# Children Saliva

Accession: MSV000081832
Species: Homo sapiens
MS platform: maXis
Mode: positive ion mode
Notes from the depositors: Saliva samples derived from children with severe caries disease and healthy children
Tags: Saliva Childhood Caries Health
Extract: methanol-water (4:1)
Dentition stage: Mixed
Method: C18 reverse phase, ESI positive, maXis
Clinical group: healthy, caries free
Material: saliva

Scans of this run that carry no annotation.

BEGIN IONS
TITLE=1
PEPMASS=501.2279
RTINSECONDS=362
80.9541 14
82.9463 14
163.0884 20
165.0872 12
177.0881 12
184.8300 17
196.1603 14
207.1036 50
208.0947 12
239.1207 16
251.0128 12
253.1478 18
254.1573 17
281.0681 12
283.1547 35
284.1493 16
304.2727 12
310.9769 14
313.1682 16
323.0592 11
333.0354 87
335.0356 10
344.1199 13
359.2087 28
370.1138 15
389.1862 13
395.4348 10
405.2394 14
429.1789 13
440.8387 12
446.9916 15
457.1819 12
459.1787 11
467.2205 10
479.2587 14
501.2253 100
END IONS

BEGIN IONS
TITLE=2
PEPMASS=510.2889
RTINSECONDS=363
177.0854 100
207.0923 87
208.1090 26
237.1133 31
250.1730 17
253.1468 41
283.1510 53
284.1514 31
285.1639 56
285.2550 11
301.1627 29
305.2488 18
309.2035 21
328.1364 26
329.1859 27
337.1546 23
341.1790 24
351.1289 13
359.1399 19
359.2024 52
359.7657 6
377.2387 22
391.0633 20
393.2608 24
418.1082 14
421.1865 14
452.1930 21
455.8757 22
456.9745 18
468.0419 27
477.1474 16
488.0259 27
491.2739 27
507.2474 17
508.1866 16
508.3106 24
END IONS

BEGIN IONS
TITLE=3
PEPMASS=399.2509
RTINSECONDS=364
98.9837 11
101.0940 14
109.0986 8
123.1187 16
186.0084 8
199.0716 32
200.1263 6
201.1459 2
219.1826 6
225.0892 6
264.2402 6
280.2609 4
299.1655 38
300.1694 21
319.1638 5
322.9277 4
325.1521 5
328.1965 5
341.0848 7
349.9249 5
357.1512 21
359.1433 6
364.0623 9
365.3209 9
366.1608 4
378.0126 7
381.2023 6
397.2368 6
399.2540 100
END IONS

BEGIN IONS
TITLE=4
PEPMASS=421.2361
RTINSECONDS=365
85.1045 100
146.9814 11
184.8861 90
284.1667 39
293.2496 79
321.1616 58
359.1469 54
378.2202 82
382.2246 49
383.1481 94
383.2303 39
397.7849 40
401.1971 29
END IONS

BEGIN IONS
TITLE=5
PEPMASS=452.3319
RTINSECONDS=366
95.0794 12
134.0129 11
207.1014 9
233.0822 10
311.0315 12
340.2533 9
362.0518 6
369.1363 4
389.0374 14
391.1523 13
392.2336 10
393.2076 13
395.1453 7
395.1921 7
408.8050 9
413.2266 8
426.1353 16
428.2006 9
428.3651 9
445.1004 8
446.1440 15
452.3293 100
END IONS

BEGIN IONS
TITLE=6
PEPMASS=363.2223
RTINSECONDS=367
85.1039 44
99.1134 22
105.0040 58
107.9646 9
113.1364 13
123.0107 7
150.0057 11
163.0756 11
169.1908 19
177.0194 86
178.0235 8
179.0187 9
191.0668 8
195.0261 15
241.1776 7
241.2190 37
241.9353 4
242.2162 9
273.1112 7
273.1858 22
283.2462 8
291.2023 15
302.2374 12
305.2422 14
313.1225 12
314.9851 10
320.2281 6
327.2701 10
338.7651 7
339.1283 8
343.1455 11
345.2750 7
361.2093 11
363.2203 100
END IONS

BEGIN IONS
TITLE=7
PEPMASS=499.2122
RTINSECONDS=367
124.0188 4
124.1245 4
141.0879 3
187.0213 23
201.0786 4
226.1060 3
253.0149 4
255.1096 4
255.1605 3
331.0223 41
332.0359 13
341.2434 2
347.1202 3
351.1782 2
357.1467 4
392.1804 2
421.3987 3
450.1477 2
461.1561 2
465.1415 5
485.1360 1
499.2067 100
END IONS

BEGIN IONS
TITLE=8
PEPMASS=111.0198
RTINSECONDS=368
99.0103 100
END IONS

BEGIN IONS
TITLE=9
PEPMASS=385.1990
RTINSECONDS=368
130.9935 15
144.0166 16
192.0107 9
201.0883 12
228.0235 5
245.0739 17
257.0582 16
280.1520 11
282.1326 8
309.1996 17
313.1872 27
316.8342 10
341.1375 8
366.1704 16
369.1199 15
369.2790 10
385.2044 100
END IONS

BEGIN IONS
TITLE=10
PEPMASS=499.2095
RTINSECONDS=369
187.0170 21
219.1712 18
224.0828 13
228.0737 25
263.0474 10
292.9009 17
301.1363 21
318.1051 12
329.2393 18
331.0282 43
332.0222 16
333.0271 13
342.1739 8
387.0764 6
401.1683 8
425.0975 18
456.1620 11
457.1039 19
461.1291 16
496.3449 32
499.2089 100
END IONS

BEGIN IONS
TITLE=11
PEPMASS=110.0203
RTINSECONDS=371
87.0050 20
98.5134 100
98.6160 5
98.8258 6
110.0165 15
END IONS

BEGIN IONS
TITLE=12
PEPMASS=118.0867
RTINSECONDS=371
118.0857 100
118.1514 5
END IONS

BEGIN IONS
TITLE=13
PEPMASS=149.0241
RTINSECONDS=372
107.0500 10
121.0317 16
130.0084 10
149.0216 100
END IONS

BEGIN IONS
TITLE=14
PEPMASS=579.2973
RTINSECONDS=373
163.1093 11
203.1444 24
218.1626 21
220.1790 25
244.1306 22
279.1678 28
299.1864 16
301.1378 100
302.1454 12
305.1816 18
305.2421 20
309.0854 13
313.1977 17
331.2068 14
332.1492 21
335.1837 15
341.1214 15
346.1755 14
347.1715 19
361.2061 11
393.1792 13
408.1832 18
426.0644 15
479.3745 18
491.2689 18
495.5082 18
501.3092 13
522.2659 17
524.2590 17
536.0067 12
540.3893 18
549.9915 14
553.2937 11
576.2821 11
577.3798 25
577.4042 19
END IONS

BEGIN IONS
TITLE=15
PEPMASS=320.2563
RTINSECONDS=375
127.9989 40
137.1296 38
221.1273 30
239.1288 66
257.1450 43
275.1420 48
275.1646 64
278.1347 25
296.9661 38
297.0401 41
320.2609 100
END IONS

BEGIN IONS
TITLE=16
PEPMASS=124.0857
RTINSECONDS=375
113.9629 17
120.0209 14
124.0855 100
END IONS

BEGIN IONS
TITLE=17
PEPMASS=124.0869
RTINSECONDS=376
92.5180 18
102.5324 13
124.0859 100
END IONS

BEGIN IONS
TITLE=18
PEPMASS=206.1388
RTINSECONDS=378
163.9915 16
170.1144 16
184.9505 21
206.1357 100
END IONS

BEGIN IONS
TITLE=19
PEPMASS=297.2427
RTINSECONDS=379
95.0477 15
97.0675 24
97.9696 17
111.1167 10
123.0796 15
139.0676 6
155.1206 15
183.1388 100
184.1356 18
191.1456 18
213.8861 12
221.1845 14
239.2468 17
252.2442 16
261.0016 16
261.2234 7
263.7986 5
279.2343 50
280.2374 22
282.2445 16
294.7595 10
END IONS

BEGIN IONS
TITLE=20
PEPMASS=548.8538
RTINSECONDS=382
91.0538 38
102.0754 87
118.9607 36
125.1310 76
166.0954 53
177.0911 72
177.1118 62
232.1278 76
247.1427 100
248.2100 74
254.9833 37
309.9010 43
335.2632 55
366.1372 54
375.8196 59
382.8301 56
385.2409 46
387.2256 48
418.1561 43
422.1062 37
431.1540 58
471.1052 76
474.8018 51
475.7822 71
486.3517 37
506.2207 50
509.0173 49
512.2631 37
526.0036 42
526.2855 61
528.5034 91
529.3823 77
530.3904 51
540.3538 92
547.3123 35
548.8612 79
END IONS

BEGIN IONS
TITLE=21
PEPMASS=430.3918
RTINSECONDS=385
83.0210 19
86.1039 15
127.1559 20
188.0394 18
196.0865 23
231.0812 12
259.2066 6
264.2685 8
265.2209 25
282.8889 13
298.1358 12
301.2164 7
311.2917 100
312.2963 11
317.2534 11
320.0509 5
389.2299 16
397.3378 16
409.2658 5
410.2299 7
426.1169 9
426.2543 7
427.6522 12
428.2397 15
430.3948 79
END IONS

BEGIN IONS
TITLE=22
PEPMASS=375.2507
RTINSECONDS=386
105.0018 12
127.1085 13
127.1475 13
134.1040 14
217.1479 13
242.2170 7
260.2162 17
291.1968 9
293.1892 6
295.2029 9
297.2293 15
317.2042 7
318.8513 9
332.1276 8
337.3141 7
341.2195 7
355.3098 11
357.1644 13
373.2233 10
375.2484 100
END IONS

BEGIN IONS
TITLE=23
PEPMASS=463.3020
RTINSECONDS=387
124.9918 5
177.1251 10
182.9689 5
199.0952 8
204.0617 6
205.0378 5
219.0520 7
220.9966 6
226.1027 5
245.0822 7
249.1656 9
254.9740 7
292.9056 5
300.1222 5
315.2291 8
317.1328 5
337.1603 5
341.0275 6
344.1797 5
347.2389 4
371.2236 5
375.1004 4
377.0741 6
377.1877 7
387.1642 6
401.3231 2
424.1460 2
425.1799 7
426.2424 8
440.1771 13
456.2221 9
458.1580 5
461.1299 8
461.2797 3
463.3018 100
END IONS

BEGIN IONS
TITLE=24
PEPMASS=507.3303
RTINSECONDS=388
107.0865 9
163.0706 9
173.0795 7
173.9981 10
223.0362 5
228.1158 9
234.0792 7
269.0917 6
277.0760 7
281.0010 6
299.7745 4
300.0285 8
325.0198 3
328.0335 5
339.1557 8
339.2153 8
371.1630 6
380.1005 7
391.0315 6
391.1927 4
429.2938 6
443.1596 10
456.8399 8
460.2010 4
465.1383 11
465.1721 18
466.9879 5
471.0004 8
473.8612 11
483.1671 10
492.5016 4
505.3344 7
505.3795 6
505.4278 5
505.5063 12
507.3283 100
END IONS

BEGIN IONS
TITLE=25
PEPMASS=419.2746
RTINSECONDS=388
89.0578 16
115.0821 7
210.9426 11
219.1096 14
225.9798 14
237.0565 12
238.8760 11
249.0844 13
252.9966 30
259.8323 3
266.9767 4
288.9248 8
291.1440 20
293.1369 22
295.1219 10
341.2689 59
355.2268 5
357.2329 7
361.2768 15
363.2318 12
397.2116 10
397.2649 9
417.2575 4
417.3056 13
419.2717 100
END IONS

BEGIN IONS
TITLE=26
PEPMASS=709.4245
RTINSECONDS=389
89.0611 5
129.0309 4
185.0641 3
223.1056 5
243.8427 3
254.9728 3
263.1956 7
264.2099 4
291.3137 6
304.2163 4
312.1692 5
313.1785 33
314.1801 9
315.1199 3
323.1691 3
343.1644 3
347.2219 6
363.2420 6
364.1757 3
366.1235 8
366.2061 100
367.1310 4
367.2069 18
369.2094 27
369.2636 3
370.2111 5
372.1527 3
395.1893 4
398.2397 4
427.2616 4
450.3105 4
581.1417 5
655.3404 3
667.4282 3
706.4547 3
END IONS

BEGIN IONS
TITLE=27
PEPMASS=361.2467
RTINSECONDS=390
91.0465 23
123.0088 30
171.0300 4
172.0402 14
232.1431 31
251.1445 13
268.2993 24
269.1674 28
273.1479 84
274.1862 14
285.2607 37
299.2559 35
303.2659 22
317.0046 33
327.2786 16
344.2171 47
345.2220 15
359.2105 28
359.2623 17
361.2417 100
END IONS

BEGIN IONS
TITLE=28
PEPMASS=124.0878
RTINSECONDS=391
123.0400 10
123.1020 11
124.0400 10
124.0876 100
END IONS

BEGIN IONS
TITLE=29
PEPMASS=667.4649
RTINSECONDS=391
128.9974 20
218.1376 25
221.1324 27
248.0249 23
283.1230 16
321.2400 31
322.2393 17
322.9027 16
325.2358 20
327.2222 20
338.7706 21
341.2568 20
349.2733 18
366.2111 20
367.2082 45
369.1178 23
369.2122 100
369.2512 18
370.2097 40
371.1541 19
371.2065 21
372.1609 16
372.2547 16
381.2238 18
383.2271 16
387.2323 15
393.1544 15
396.2397 19
526.3919 18
539.9954 20
549.1902 17
588.5839 18
649.2198 22
650.4872 15
665.3703 19
665.4248 19
END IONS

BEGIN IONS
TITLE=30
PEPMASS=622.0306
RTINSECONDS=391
125.1010 7
206.9638 4
254.9023 5
269.9276 8
280.1545 5
287.0423 5
288.0070 6
289.9439 9
309.9506 8
311.9534 9
313.1689 6
313.2030 5
319.2279 4
321.2377 27
322.2405 15
324.2473 5
325.2343 5
349.2776 5
350.9550 5
351.9711 6
383.1859 5
413.9668 7
451.2670 5
477.9985 5
495.2515 6
504.1123 6
507.0608 5
519.9932 6
539.2592 5
540.0137 9
558.0251 5
567.3100 8
581.3853 5
588.3983 6
619.4150 10
622.0289 100
END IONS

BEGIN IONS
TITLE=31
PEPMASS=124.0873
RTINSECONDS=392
97.9401 5
124.0872 100
END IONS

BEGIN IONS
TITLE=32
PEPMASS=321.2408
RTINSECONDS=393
85.0986 8
99.0797 4
177.1300 11
250.1696 7
263.2022 9
282.0324 4
297.9724 12
301.2472 3
321.2392 100
END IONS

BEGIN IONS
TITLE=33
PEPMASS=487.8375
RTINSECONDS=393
115.0860 39
133.0852 67
134.0884 46
144.0772 44
161.1136 49
165.1623 58
205.1511 46
254.1420 44
265.1596 44
266.9387 36
280.1188 38
294.0869 33
316.1625 27
331.1817 28
337.0729 30
337.1590 37
338.2287 45
362.2271 44
365.1503 28
371.1580 28
377.2199 41
382.2574 47
383.1639 28
395.7375 57
403.1724 26
407.1961 26
419.1784 65
424.1887 100
425.1863 27
443.2006 80
444.2022 30
449.9701 36
464.2597 34
479.3229 52
479.8454 45
481.2647 35
END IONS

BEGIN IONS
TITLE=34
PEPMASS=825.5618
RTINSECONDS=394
178.1155 3
184.0763 3
277.1140 2
281.9520 1
295.9592 2
331.2143 3
339.1624 1
339.2166 1
373.1852 2
459.2815 2
546.0556 1
552.3109 1
568.0394 2
588.3735 1
602.0507 2
614.0896 1
632.4388 1
635.1622 2
646.0579 1
650.1580 1
657.6841 2
695.4860 1
705.1005 1
725.2288 1
733.0233 1
735.9105 2
753.4370 2
773.8519 2
793.9343 1
812.8819 3
821.5925 1
821.6474 3
821.7661 1
822.0050 2
822.5870 1
825.5510 100
END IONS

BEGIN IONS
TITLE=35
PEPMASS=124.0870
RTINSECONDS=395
109.0520 25
124.0868 100
END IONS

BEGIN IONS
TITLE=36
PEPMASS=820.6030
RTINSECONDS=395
89.0740 11
133.0867 8
161.1220 7
177.1122 13
178.1114 7
184.0721 5
199.0449 10
287.0333 11
301.2722 8
318.8224 8
321.2362 9
458.2400 7
463.2964 8
469.3298 6
480.1758 6
489.1009 7
500.1720 6
501.1774 5
525.2333 7
530.0804 7
549.1792 6
562.1749 6
586.0366 5
601.3810 5
614.1005 6
671.5025 6
717.5519 6
737.4805 6
761.2987 9
762.7382 9
803.3438 10
804.6248 5
816.4294 11
817.4984 9
817.5414 6
820.5961 100
END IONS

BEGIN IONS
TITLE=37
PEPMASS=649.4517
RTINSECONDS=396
114.0943 1
133.0845 1
177.0941 1
181.0535 1
193.0860 1
194.1174 1
196.1156 1
207.1046 1
251.1636 1
253.1454 1
255.0921 1
265.8270 1
284.1616 1
305.2502 1
318.0951 1
321.2409 3
322.2390 1
336.8976 1
337.2089 1
349.1875 1
349.2596 1
351.0808 1
354.2612 1
356.2189 1
356.2686 1
409.2650 1
462.1954 1
493.3326 1
538.7834 1
563.1243 1
598.3260 1
642.5948 1
646.5029 1
647.3951 1
647.5125 1
649.4495 100
END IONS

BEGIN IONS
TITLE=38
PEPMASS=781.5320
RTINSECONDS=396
194.9983 4
305.2595 7
336.8186 8
357.1476 4
359.1915 8
399.2185 11
424.9228 4
435.3091 8
437.8271 6
439.2112 7
484.9097 10
498.9870 6
517.2331 6
519.1848 5
531.2317 10
537.2775 7
605.4240 4
607.4261 6
610.9174 4
628.9492 5
667.1475 5
674.3936 8
693.5042 5
697.5365 7
721.3046 5
733.4512 3
737.4919 6
740.9648 3
777.5797 6
777.6937 5
778.5692 17
779.1127 9
779.5344 10
779.6280 2
781.5270 100
END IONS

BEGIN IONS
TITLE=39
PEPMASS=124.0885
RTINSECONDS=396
123.0928 11
123.1154 19
124.0391 20
124.0867 100
END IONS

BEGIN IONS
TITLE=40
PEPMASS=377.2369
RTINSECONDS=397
80.9453 6
99.1158 6
103.0204 7
104.9997 21
119.0159 100
120.0192 4
120.0450 5
121.0118 5
121.0299 6
123.0131 21
164.8721 5
179.0196 5
191.0376 18
193.0382 4
195.1285 5
209.0469 6
209.0972 6
210.9444 6
240.8607 5
242.2149 6
290.1867 3
291.2011 8
293.2456 5
302.8464 4
321.2362 5
337.1109 4
338.2196 6
340.3246 5
345.2116 8
355.2080 4
359.2154 9
359.2643 5
363.3102 8
375.2160 6
375.2878 4
377.2394 63
END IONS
